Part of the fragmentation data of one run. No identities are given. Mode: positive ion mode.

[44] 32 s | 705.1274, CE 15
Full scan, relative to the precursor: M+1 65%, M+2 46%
strong (>30%): 291.969 316.713 646.095 705.131
medium (5-30%): 320.143 518.169 531.258 602.511 634.115 650.131

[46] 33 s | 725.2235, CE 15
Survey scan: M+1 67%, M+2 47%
strong (>30%): 176.142 265.979 380.954 395.383 432.338 453.215 504.726 597.344 656.514 685.440

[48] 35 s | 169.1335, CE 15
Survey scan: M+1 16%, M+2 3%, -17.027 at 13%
strong (>30%): 105.047 118.920 131.031 161.919

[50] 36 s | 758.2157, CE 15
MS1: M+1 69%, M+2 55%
strong (>30%): 281.050 282.051 341.015
medium (5-30%): 147.065 207.032 221.083 355.069 415.034 429.086 758.215

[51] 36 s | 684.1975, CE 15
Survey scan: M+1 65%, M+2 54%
strong (>30%): 221.084 341.016 342.017 355.067 429.087 430.088 684.198
medium (5-30%): 207.031 266.998 281.050

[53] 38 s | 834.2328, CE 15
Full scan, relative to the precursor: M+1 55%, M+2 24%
strong (>30%): 221.084 281.051 282.050 355.067 356.068 357.066 834.235
medium (5-30%): 266.997 283.046 341.016

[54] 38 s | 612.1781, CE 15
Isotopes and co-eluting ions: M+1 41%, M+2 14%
strong (>30%): 221.083 266.997 267.998 268.998 281.049 282.048 355.070 356.068 357.063 358.064

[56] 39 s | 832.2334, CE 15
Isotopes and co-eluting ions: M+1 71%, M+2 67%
strong (>30%): 221.083 281.049 355.067 356.068 832.235
medium (5-30%): 147.066 266.999 341.016 357.066 415.032

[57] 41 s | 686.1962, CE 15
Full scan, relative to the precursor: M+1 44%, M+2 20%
strong (>30%): 207.031 221.084 341.016 342.017 343.016 355.069 429.090 430.088 431.084 686.192

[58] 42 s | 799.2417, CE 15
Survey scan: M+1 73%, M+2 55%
strong (>30%): 184.075 223.188 460.953 464.759 526.371 556.544 640.340 666.188 774.579 799.248

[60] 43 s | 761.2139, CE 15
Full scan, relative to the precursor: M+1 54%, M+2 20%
strong (>30%): 147.066 221.085 223.082 281.051 282.050 283.047 341.016 343.016 431.087 761.214

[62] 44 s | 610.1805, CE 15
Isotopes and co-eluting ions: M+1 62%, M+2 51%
strong (>30%): 266.999 281.051 355.068 356.069
medium (5-30%): 147.066 221.084 268.997 326.964 357.066 415.036

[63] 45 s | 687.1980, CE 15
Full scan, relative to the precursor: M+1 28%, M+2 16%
strong (>30%): 221.085 341.016 342.014 343.014 344.015 430.086 431.083 432.083 687.195
medium (5-30%): 342.021

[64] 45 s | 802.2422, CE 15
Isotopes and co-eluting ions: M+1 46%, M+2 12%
strong (>30%): 296.299 433.101 443.345 531.122 545.419 582.150 669.058 688.255 768.857 786.084

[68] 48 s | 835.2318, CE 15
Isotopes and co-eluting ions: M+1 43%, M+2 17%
strong (>30%): 221.085 266.997 281.049 355.069 356.068 357.064 358.068 835.233
medium (5-30%): 282.050 341.016

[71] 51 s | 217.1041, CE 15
strong (>30%): 123.069 124.114 141.070 144.082 165.077 172.114 176.128 200.103 202.050 217.102

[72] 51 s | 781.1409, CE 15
strong (>30%): 509.461 537.476 781.139
medium (5-30%): 354.241 484.393 522.248 523.462 562.635 712.962 772.436

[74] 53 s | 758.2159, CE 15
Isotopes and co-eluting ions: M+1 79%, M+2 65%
strong (>30%): 281.050 341.018
medium (5-30%): 147.066 221.084 282.051 326.963 355.066 415.034 503.103 758.219

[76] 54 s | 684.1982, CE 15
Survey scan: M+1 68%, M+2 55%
strong (>30%): 207.032 221.084 266.997 341.017 342.018 355.068 429.085 430.087 684.200
medium (5-30%): 147.065

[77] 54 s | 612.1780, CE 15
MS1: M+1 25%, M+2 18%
strong (>30%): 221.084 222.089 266.993 267.998 268.995 281.049 283.049 355.071 356.069 357.066

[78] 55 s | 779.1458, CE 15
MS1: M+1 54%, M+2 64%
strong (>30%): 779.143
medium (5-30%): 343.042 441.194 463.413 507.435 644.553 664.794 721.793 731.874 737.815

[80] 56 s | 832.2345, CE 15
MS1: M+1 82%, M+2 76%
strong (>30%): 221.083 266.999 281.050 355.069 356.069 832.233
medium (5-30%): 282.051 326.964 341.016 357.067

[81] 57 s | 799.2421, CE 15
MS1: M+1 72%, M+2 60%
strong (>30%): 433.097 466.240 485.343 499.205 508.764 511.401 592.111 605.157 680.886 727.097

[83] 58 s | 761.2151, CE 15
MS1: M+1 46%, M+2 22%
strong (>30%): 147.067 221.084 281.047 281.052 282.050 283.047 341.018 343.014 431.081 761.215

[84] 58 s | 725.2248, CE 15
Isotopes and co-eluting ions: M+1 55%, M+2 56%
strong (>30%): 345.256 560.973
medium (5-30%): 184.073 213.092 369.317 473.347 488.561 652.028 686.425 695.218

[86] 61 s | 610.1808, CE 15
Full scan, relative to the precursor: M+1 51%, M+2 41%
strong (>30%): 221.084 266.998 281.051 355.069
medium (5-30%): 149.045 267.997 356.070 357.062 400.985 610.179

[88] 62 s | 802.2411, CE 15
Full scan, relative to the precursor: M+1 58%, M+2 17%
strong (>30%): 184.071 192.002 227.204 237.972 307.190 561.237 576.400 696.041 772.418 774.636

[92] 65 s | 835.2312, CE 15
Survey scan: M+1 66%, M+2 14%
strong (>30%): 221.084 266.998 281.050 282.051 341.018 355.068 356.068 357.064 358.065 835.235

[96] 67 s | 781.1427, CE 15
strong (>30%): 159.066 216.122 216.126 285.180 485.283 781.146
medium (5-30%): 202.107 391.739 533.822 574.369

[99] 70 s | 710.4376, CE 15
strong (>30%): 216.123
medium (5-30%): 123.117 159.066 202.109 285.182 298.201 367.107 499.295 710.435 710.448

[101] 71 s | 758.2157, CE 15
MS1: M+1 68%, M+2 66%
strong (>30%): 221.085 281.050 341.017
medium (5-30%): 147.065 207.032 282.051 355.068 415.036 429.088 758.217

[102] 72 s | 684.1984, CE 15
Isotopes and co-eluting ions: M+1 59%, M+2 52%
strong (>30%): 207.032 221.084 341.016 355.068 429.087 666.459
medium (5-30%): 266.996 430.087 497.266 684.198

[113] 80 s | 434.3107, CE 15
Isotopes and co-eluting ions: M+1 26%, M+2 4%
strong (>30%): 119.087 120.089 400.982
medium (5-30%): 107.085 221.117 307.102 384.367 402.981 421.354 434.304

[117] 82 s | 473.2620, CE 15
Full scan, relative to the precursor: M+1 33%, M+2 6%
strong (>30%): 119.091 165.047 216.123 235.055 251.045 347.178 357.022 376.257 436.009 459.775

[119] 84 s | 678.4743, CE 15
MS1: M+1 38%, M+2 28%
strong (>30%): 439.201 495.263 551.325 607.387 663.449
medium (5-30%): 383.139 496.267 552.326 664.453 678.476

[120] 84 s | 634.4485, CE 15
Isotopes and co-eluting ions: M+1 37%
strong (>30%): 133.086 216.123 247.203 291.223 291.232 556.443 599.378 617.430 628.946 634.444

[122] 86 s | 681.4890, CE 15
strong (>30%): 221.084 341.017 429.086 439.202 495.264 496.267 551.327 607.388 663.450 664.455

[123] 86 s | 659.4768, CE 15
strong (>30%): 133.086 383.140 439.194 439.204 495.261 551.329 607.393 651.462
medium (5-30%): 327.076 659.475

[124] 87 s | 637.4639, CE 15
strong (>30%): 283.262 311.294
medium (5-30%): 133.087 177.111 301.254 309.278 312.295 503.307 592.370 628.951

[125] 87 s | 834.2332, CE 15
strong (>30%): 221.085 266.999 355.068 356.068 357.067
medium (5-30%): 281.048 281.055 282.051 341.015 834.230

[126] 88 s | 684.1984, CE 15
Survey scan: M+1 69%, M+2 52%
strong (>30%): 221.084 266.998 341.016 355.069 429.086
medium (5-30%): 207.031 281.049 342.016 430.088 684.199

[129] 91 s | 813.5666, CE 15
strong (>30%): 813.564
medium (5-30%): 117.091 133.086 177.110 679.415 805.048 805.062 805.563 806.055 806.069

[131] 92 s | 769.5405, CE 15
strong (>30%): 769.542
medium (5-30%): 131.070 133.086 233.104 324.374 579.542 581.864 761.025 761.520 762.025

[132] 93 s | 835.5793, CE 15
strong (>30%): 184.073 835.581
medium (5-30%): 133.086 177.113 221.085 281.050 355.068 356.066 357.065 827.067

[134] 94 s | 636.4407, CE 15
strong (>30%): 133.085 179.028 283.260 311.297 555.149 578.263 630.777
medium (5-30%): 216.120 412.208 585.213

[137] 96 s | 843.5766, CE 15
strong (>30%): 182.191 785.437 785.451 786.447 843.569 843.584
medium (5-30%): 184.071 199.169 787.445 787.464

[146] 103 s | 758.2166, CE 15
strong (>30%): 184.073 281.050
medium (5-30%): 147.065 221.084 282.051 326.965 341.015 355.068 415.033 758.216

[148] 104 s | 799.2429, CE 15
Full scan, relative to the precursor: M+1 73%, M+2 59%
strong (>30%): 131.084 184.071 230.246 390.705 409.270 580.864 612.740 739.460 781.990 791.547

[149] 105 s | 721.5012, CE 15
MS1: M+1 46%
strong (>30%): 133.076 687.355 721.502
medium (5-30%): 133.085 184.071 230.247 340.326 551.470 567.356 599.107

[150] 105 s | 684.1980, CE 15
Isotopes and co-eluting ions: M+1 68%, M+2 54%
strong (>30%): 207.032 221.084 266.997 341.016 355.068 429.086
medium (5-30%): 147.066 342.014 343.013 430.085

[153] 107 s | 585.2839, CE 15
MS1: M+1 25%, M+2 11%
strong (>30%): 585.284
weak (<5%): 585.372

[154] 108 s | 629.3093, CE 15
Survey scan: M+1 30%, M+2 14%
strong (>30%): 629.310

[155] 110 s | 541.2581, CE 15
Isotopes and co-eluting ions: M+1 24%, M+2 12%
strong (>30%): 541.259

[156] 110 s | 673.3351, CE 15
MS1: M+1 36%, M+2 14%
strong (>30%): 673.335
weak (<5%): 672.325

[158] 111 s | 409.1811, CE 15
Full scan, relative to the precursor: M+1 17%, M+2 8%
strong (>30%): 409.181
weak (<5%): 145.090 200.239 203.061 205.083 220.840 268.821 276.042 292.900 352.273

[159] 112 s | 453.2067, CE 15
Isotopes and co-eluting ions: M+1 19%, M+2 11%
strong (>30%): 453.208
weak (<5%): 177.111 311.225 314.672 326.047 327.078 389.695 435.213 438.507 448.371

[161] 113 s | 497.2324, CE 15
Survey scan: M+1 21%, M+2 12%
strong (>30%): 497.232
weak (<5%): 109.068 130.088 167.159 186.095 242.137 369.118 464.164 480.109 483.315

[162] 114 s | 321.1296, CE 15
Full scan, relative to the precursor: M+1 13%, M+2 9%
strong (>30%): 162.091 248.984 306.189 321.129
medium (5-30%): 156.965 204.100 204.128 266.018 281.046 287.171

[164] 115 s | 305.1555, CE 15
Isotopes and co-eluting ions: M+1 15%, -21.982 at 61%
strong (>30%): 305.156
medium (5-30%): 212.237 262.179
weak (<5%): 188.194 206.997 208.175 222.940 249.040 287.173 301.678

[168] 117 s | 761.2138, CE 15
strong (>30%): 184.073 221.081 281.050 282.048 283.048 326.964 341.018 342.014 343.015 417.026

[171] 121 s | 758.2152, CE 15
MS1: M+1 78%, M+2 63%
strong (>30%): 281.050 282.050 341.017
medium (5-30%): 147.065 184.073 221.083 342.016 355.068 429.087 758.215

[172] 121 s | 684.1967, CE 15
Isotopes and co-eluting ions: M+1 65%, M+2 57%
strong (>30%): 221.084 341.016 342.015 355.068 429.085
medium (5-30%): 207.032 266.999 281.053 430.086 684.199

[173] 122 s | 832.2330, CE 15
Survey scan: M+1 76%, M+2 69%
strong (>30%): 221.084 266.999 281.049 355.069 356.068 832.233
medium (5-30%): 147.065 282.050 341.016 357.068

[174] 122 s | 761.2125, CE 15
strong (>30%): 103.979 147.066 184.073 221.084 281.050 282.051 283.049 343.015
medium (5-30%): 283.042 357.068

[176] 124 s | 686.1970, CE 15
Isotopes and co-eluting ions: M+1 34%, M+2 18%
strong (>30%): 207.031 221.083 281.050 341.017 342.015 343.013 429.084 430.086 431.083 686.194

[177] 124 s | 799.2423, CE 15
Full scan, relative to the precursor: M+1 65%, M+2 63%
strong (>30%): 141.918 167.174 184.073 386.674 444.301 466.161 549.463 573.162 644.377 686.871

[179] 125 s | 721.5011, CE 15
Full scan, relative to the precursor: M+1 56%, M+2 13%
strong (>30%): 133.075 212.136 285.135 375.765 721.501
medium (5-30%): 112.894 216.128 508.373 663.449 716.802

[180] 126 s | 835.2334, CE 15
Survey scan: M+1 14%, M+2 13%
strong (>30%): 207.032 221.085 267.002 281.048 283.049 341.015 355.069 356.071 357.066 835.224

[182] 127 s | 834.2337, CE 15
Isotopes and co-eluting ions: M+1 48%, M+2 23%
strong (>30%): 221.083 266.998 281.049 355.068 356.069 357.064 834.240
medium (5-30%): 282.053 341.016 357.072

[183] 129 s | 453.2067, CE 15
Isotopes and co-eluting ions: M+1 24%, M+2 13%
strong (>30%): 453.206
weak (<5%): 142.124 172.100 176.879 357.165 393.236 398.088 416.703 424.403 439.183

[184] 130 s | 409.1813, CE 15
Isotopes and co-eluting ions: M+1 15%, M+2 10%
strong (>30%): 409.182
weak (<5%): 107.086 132.067 161.096 210.115 212.103 231.170 284.121 324.831 330.280

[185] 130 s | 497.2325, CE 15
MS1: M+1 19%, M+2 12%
strong (>30%): 497.233
weak (<5%): 135.081 159.067 178.870 219.079 315.169 371.182 392.244 403.102 480.391

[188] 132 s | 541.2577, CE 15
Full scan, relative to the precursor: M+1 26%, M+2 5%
strong (>30%): 541.257
weak (<5%): 118.916 265.977 325.824 341.324 364.259 389.131 391.096 400.997 503.663

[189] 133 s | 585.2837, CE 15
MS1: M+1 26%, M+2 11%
strong (>30%): 585.284
weak (<5%): 114.895 128.932 146.935 215.131 365.268 507.915 564.727 568.313 581.081

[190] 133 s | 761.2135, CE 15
strong (>30%): 147.066 184.072 221.084 281.049 282.051 283.046 341.017 343.011 761.219
medium (5-30%): 505.103

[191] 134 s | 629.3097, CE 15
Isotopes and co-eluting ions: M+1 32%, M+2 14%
strong (>30%): 629.310
weak (<5%): 276.828 291.692 294.103 399.126 417.256 443.283 446.113 584.365 612.351

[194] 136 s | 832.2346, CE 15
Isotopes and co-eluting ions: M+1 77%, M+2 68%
strong (>30%): 221.083 266.997 281.049 355.068 356.068
medium (5-30%): 147.066 341.015 357.065 429.089 832.235

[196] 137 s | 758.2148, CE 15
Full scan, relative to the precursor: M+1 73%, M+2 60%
strong (>30%): 281.050 341.016
medium (5-30%): 184.074 207.031 221.083 282.051 326.964 342.019 355.070 758.220

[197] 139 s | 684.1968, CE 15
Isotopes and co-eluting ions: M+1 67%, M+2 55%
strong (>30%): 221.083 341.016 355.068 429.086
medium (5-30%): 207.033 266.998 281.050 342.017 343.013 430.087

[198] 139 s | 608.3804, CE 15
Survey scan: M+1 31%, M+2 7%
strong (>30%): 266.998 281.051 355.067
medium (5-30%): 133.085 147.066 221.085 355.077 356.066 400.983 591.350

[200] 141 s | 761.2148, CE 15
strong (>30%): 281.049 282.050 283.050 341.016 343.016 761.213
medium (5-30%): 184.076 342.021 431.080 505.102

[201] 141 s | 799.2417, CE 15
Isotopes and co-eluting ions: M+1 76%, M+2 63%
strong (>30%): 176.874 546.275 567.538 594.875 672.323 685.640 702.391 717.970 743.785 778.362

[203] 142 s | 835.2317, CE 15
strong (>30%): 221.084 267.000 281.050 282.050 283.047 355.070 356.070 357.066 358.066 835.234

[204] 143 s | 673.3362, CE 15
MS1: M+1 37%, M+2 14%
strong (>30%): 673.334
weak (<5%): 184.075 284.685 296.106 299.255 404.800 412.699 534.341 563.371 575.383

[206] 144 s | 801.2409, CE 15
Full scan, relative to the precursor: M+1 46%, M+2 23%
strong (>30%): 104.037 274.826 402.947 489.761 567.979 592.302 596.647 644.469 677.918 689.853

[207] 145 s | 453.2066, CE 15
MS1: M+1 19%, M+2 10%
strong (>30%): 453.204 453.212
medium (5-30%): 435.213
weak (<5%): 145.092 159.089 246.108 267.157 274.727 335.237 436.382

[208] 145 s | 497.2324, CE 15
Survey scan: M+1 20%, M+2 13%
strong (>30%): 497.232
weak (<5%): 142.989 177.106 202.068 227.200 241.126 255.784 258.051 312.915 454.942

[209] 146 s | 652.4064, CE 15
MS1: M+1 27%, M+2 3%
strong (>30%): 635.381 652.401
medium (5-30%): 148.115 177.112 196.873 267.999 268.077 315.298 529.120 580.171

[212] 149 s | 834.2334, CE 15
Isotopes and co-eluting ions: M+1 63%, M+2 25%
strong (>30%): 221.084 266.998 281.050 282.049 283.047 355.069 356.069 357.065 834.233
medium (5-30%): 341.014

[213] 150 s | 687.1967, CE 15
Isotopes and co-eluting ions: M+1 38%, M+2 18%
strong (>30%): 207.032 221.083 341.015 342.016 343.007 343.019 357.064 429.084 431.085 687.192

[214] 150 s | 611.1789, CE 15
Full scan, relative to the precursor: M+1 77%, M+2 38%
strong (>30%): 221.083 266.997 267.998 281.050 355.068 356.069 357.066
medium (5-30%): 147.065 282.049 400.982

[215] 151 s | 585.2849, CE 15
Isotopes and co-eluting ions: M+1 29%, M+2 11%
strong (>30%): 585.285
weak (<5%): 160.900 202.104 245.137 501.926 519.073 529.110 535.888 565.548 567.294

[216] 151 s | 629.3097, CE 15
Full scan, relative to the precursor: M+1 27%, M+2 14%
strong (>30%): 629.309
weak (<5%): 341.015 480.709 499.245 540.736 553.106 567.381 577.025 579.508 588.415

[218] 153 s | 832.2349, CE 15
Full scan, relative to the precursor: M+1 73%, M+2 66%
strong (>30%): 221.084 281.050 355.069 356.069
medium (5-30%): 207.032 266.998 282.052 341.015 357.067 832.235

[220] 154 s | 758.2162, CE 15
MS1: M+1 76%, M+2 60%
strong (>30%): 281.049 341.016
medium (5-30%): 147.066 207.033 221.084 282.051 355.069 429.085 503.102 758.217

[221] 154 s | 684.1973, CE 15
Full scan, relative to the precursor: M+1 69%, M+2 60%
strong (>30%): 221.084 266.999 341.016 342.018 355.069 429.086
medium (5-30%): 147.066 207.032 281.050 430.087

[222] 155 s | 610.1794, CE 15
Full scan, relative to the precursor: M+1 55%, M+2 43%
strong (>30%): 221.085 266.998 281.050 355.068
medium (5-30%): 147.066 267.994 356.069 357.066 401.982 610.180

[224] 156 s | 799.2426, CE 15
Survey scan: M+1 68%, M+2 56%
strong (>30%): 223.245 277.089 406.159 630.341 642.863 643.367 781.267
medium (5-30%): 521.786 524.642 640.602

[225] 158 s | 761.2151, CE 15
strong (>30%): 281.050 282.050 283.046 283.053 341.015 343.013 761.216
medium (5-30%): 207.033 223.080 473.317

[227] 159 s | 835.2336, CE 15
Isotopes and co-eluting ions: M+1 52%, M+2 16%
strong (>30%): 207.031 221.083 281.051 283.049 355.068 356.070 357.062 357.074 358.065 835.231

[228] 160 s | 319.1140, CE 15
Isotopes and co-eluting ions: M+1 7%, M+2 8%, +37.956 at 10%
strong (>30%): 248.990 303.140 319.114
medium (5-30%): 101.041 157.101 202.998 259.166 265.019 266.019 305.188

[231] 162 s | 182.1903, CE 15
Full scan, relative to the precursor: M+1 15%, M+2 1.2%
strong (>30%): 100.121 104.052 150.084 182.189
medium (5-30%): 122.980 124.998 165.138 166.145

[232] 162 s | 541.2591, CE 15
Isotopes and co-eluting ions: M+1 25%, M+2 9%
strong (>30%): 541.258
weak (<5%): 117.069 149.100 201.047 260.047 340.320 341.332 354.682 422.118 523.994

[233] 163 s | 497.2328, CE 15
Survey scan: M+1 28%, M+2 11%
strong (>30%): 497.232
weak (<5%): 176.876 177.152 233.813 272.148 315.043 327.075 330.191 377.135 447.020

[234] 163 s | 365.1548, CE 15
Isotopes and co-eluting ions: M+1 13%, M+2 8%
strong (>30%): 110.061 324.322 326.967 365.156
medium (5-30%): 215.029 216.808 264.173 327.978 334.126 362.371

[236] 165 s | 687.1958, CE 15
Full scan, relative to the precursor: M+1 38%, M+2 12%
strong (>30%): 147.064 207.032 209.030 341.016 342.016 343.012 355.066 357.066 431.084 432.084

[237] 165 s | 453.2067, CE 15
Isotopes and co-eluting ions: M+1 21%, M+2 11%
strong (>30%): 453.209
medium (5-30%): 174.874 225.088 319.215
weak (<5%): 186.087 220.200 268.799 334.900 413.270 441.749

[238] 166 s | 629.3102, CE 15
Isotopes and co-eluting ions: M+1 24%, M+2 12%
strong (>30%): 629.310
weak (<5%): 107.086 176.872 252.202 355.068 386.349 419.235 531.121 582.264 595.468

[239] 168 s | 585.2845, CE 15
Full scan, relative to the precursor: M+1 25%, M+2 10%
strong (>30%): 585.286
weak (<5%): 112.898 114.898 239.093 338.283 359.354 467.232 493.168 567.283 571.867

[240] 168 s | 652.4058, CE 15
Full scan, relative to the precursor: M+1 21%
strong (>30%): 178.114 341.020 593.245 619.289 635.378 636.391 652.414
medium (5-30%): 112.073 405.048 413.298

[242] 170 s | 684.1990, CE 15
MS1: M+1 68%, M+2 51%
strong (>30%): 221.084 341.017 342.017 355.070 429.086
medium (5-30%): 207.032 266.999 281.051 430.086 684.199

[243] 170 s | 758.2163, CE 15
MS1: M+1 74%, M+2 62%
strong (>30%): 281.050 341.017
medium (5-30%): 147.066 207.031 221.084 282.051 355.068 415.035 503.104 758.217

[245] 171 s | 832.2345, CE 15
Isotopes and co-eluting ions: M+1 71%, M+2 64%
strong (>30%): 221.084 281.050 355.069
medium (5-30%): 266.998 282.050 341.015 356.068 357.066 415.034 832.237

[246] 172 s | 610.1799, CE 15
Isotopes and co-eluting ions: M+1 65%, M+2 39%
strong (>30%): 221.083 266.999 281.050 355.069
medium (5-30%): 149.046 282.053 356.065 356.075 357.063 400.984

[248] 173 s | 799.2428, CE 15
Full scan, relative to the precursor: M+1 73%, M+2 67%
strong (>30%): 141.961 275.067 321.224 557.095 639.386 720.251 738.765 753.383 763.917 796.897

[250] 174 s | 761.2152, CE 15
strong (>30%): 221.086 281.049 282.051 283.048 341.017 342.018 343.015
medium (5-30%): 165.921 505.103 761.224

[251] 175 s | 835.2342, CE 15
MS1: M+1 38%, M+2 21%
strong (>30%): 221.084 266.998 281.049 283.048 355.069 356.069 357.066 835.236
medium (5-30%): 282.054 341.020

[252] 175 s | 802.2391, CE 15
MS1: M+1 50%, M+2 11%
strong (>30%): 178.873 333.710 507.435 542.287 557.231 600.268 729.396 752.603 756.035 759.241

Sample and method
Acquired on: Waters SYNAPT G2-S
